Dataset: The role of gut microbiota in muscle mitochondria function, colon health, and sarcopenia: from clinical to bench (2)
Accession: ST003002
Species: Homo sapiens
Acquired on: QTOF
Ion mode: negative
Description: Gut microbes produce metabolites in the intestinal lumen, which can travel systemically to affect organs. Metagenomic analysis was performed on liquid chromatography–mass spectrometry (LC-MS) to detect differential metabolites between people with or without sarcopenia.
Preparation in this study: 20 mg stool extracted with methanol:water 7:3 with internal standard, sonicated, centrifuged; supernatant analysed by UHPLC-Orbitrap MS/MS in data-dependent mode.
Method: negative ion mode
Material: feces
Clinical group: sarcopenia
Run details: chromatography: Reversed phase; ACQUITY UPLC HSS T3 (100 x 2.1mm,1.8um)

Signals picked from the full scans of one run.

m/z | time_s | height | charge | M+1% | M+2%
248.845 | 770 | 6.4e2 | - | - | -
180.831 | 770 | 4.0e2 | - | - | -
250.846 | 770 | 3.6e2 | - | - | -
472.769 | 770 | 2.8e2 | - | - | -
245.843 | 772 | 3.7e2 | - | - | -
405.827 | 773 | 4.0e2 | - | - | -
329.841 | 773 | 6.6e2 | - | - | -
203.858 | 774 | 4.4e2 | - | - | -
113.989 | 774 | 2.7e2 | - | - | -
249.836 | 774 | 4.4e2 | - | - | -
249.842 | 775 | 4.8e2 | - | - | -
200.945 | 776 | 4.1e2 | - | - | -
198.808 | 776 | 3.7e2 | - | - | -
260.874 | 777 | 2.9e2 | - | - | -
1036.992 | 777 | 2.7e2 | - | - | -
178.834 | 778 | 1.4e3 | - | - | -
226.824 | 779 | 3.2e2 | - | - | -
305.797 | 780 | 5.8e2 | - | - | -
346.814 | 781 | 3.3e2 | - | - | -
113.988 | 782 | 2.4e2 | - | - | -
223.822 | 782 | 3.3e2 | - | - | -
255.821 | 783 | 3.3e2 | - | - | -
245.864 | 784 | 7.1e2 | - | - | -
249.848 | 785 | 3.5e2 | - | - | -
152.917 | 785 | 3.5e2 | - | - | -
514.891 | 785 | 2.8e2 | - | - | -
181.937 | 786 | 3.3e2 | - | - | -
185.874 | 787 | 3.2e2 | - | - | -
221.825 | 788 | 5.6e2 | - | - | -
273.827 | 789 | 2.5e2 | - | - | -
226.824 | 789 | 3.6e2 | - | - | -
172.881 | 790 | 3.3e2 | - | - | -
393.894 | 790 | 2.6e2 | - | - | -
209.950 | 791 | 3.3e2 | - | - | -
257.924 | 793 | 2.4e2 | - | - | -
185.875 | 793 | 2.8e2 | - | - | -
162.807 | 794 | 3.5e2 | - | - | -
257.819 | 794 | 4.2e2 | - | - | -
245.866 | 795 | 6.5e2 | - | - | -
200.945 | 796 | 3.5e2 | - | - | -
159.860 | 799 | 2.7e2 | - | - | -
117.020 | 800 | 3.2e2 | - | - | -
157.863 | 801 | 4.3e2 | - | - | -
204.863 | 802 | 2.8e2 | - | - | -
393.893 | 803 | 3.4e2 | - | - | -
119.947 | 803 | 3.2e2 | - | - | -
180.830 | 803 | 3.1e2 | - | - | -
168.913 | 805 | 2.9e2 | - | - | -
245.865 | 805 | 5.9e2 | - | - | -
221.825 | 806 | 5.8e2 | - | - | -
305.797 | 806 | 3.6e2 | - | - | -
146.939 | 806 | 3.0e2 | - | - | -
275.824 | 806 | 2.6e2 | - | - | -
255.860 | 807 | 3.2e2 | - | - | -
189.858 | 808 | 4.9e2 | - | - | -
214.880 | 808 | 4.6e2 | - | - | -
204.863 | 808 | 3.0e2 | - | - | -
217.861 | 809 | 3.3e2 | - | - | -
195.907 | 810 | 3.8e2 | - | - | -
983.991 | 811 | 2.4e2 | - | - | -
172.880 | 811 | 3.6e2 | - | - | -
200.945 | 812 | 3.5e2 | - | - | -
393.892 | 814 | 2.9e2 | - | - | -
514.891 | 815 | 3.6e2 | - | - | -
194.955 | 815 | 2.8e2 | - | - | -
204.864 | 817 | 3.4e2 | - | - | -
181.938 | 819 | 3.1e2 | - | - | -
139.873 | 819 | 2.7e2 | - | - | -
195.906 | 819 | 2.7e2 | - | - | -
181.897 | 819 | 2.4e2 | - | - | -
143.991 | 820 | 2.4e2 | - | - | -
267.937 | 820 | 4.2e2 | - | - | -
99.927 | 821 | 2.9e2 | - | - | -
157.863 | 822 | 3.5e2 | - | - | -
59.015 | 824 | 3.4e2 | - | - | -
147.946 | 824 | 3.3e2 | - | - | -
255.822 | 825 | 3.2e2 | - | - | -
180.830 | 826 | 3.4e2 | - | - | -
149.917 | 827 | 3.3e2 | - | - | -
200.904 | 830 | 3.1e2 | - | - | -
267.936 | 833 | 4.4e2 | - | - | -
